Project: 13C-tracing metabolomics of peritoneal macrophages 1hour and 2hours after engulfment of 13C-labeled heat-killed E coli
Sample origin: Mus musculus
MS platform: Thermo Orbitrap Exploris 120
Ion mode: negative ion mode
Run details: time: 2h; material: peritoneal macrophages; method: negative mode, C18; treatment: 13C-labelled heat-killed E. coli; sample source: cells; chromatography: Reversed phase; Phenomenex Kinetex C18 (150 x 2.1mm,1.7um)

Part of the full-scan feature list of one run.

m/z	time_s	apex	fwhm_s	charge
311.150	113	6.5e4	4	-
359.066	113	4.2e5	8	1
335.021	113	4.0e5	6	-
222.121	113	3.7e5	10	-
273.075	113	2.2e5	8	-
462.963	113	8.5e4	1	-
361.187	113	7.1e4	6	-
244.138	113	5.5e4	2	-
297.120	113	3.0e5	9	-
587.308	113	1.4e5	2	-
146.966	113	1.2e5	8	-
263.129	113	1.1e5	2	-
275.072	113	1.0e5	10	-
341.180	113	8.1e4	4	-
422.150	113	6.7e4	5	-
185.155	113	5.9e4	4	-
403.216	113	5.9e4	3	-
146.035	113	5.9e4	6	-
403.197	113	5.8e4	5	-
256.846	113	5.4e4	5	-
162.100	113	5.0e4	3	-
209.155	114	2.3e5	2	-
208.105	114	1.5e5	8	-
119.947	114	1.3e5	15	-
265.142	114	1.3e5	1	-
201.906	114	7.9e4	5	-
289.166	114	5.1e4	2	-
117.929	114	5.2e5	22	-
83.025	114	3.5e5	2	-
92.928	114	2.1e5	10	-
94.925	114	1.8e5	9	-
482.254	114	1.7e5	5	-
239.129	114	1.5e5	2	-
257.819	114	1.5e5	7	-
295.137	114	1.3e5	2	-
273.171	114	1.1e5	3	-
392.977	114	9.9e4	2	-
387.114	114	8.9e4	7	-
336.021	114	6.0e4	7	-
417.213	114	4.9e4	3	-
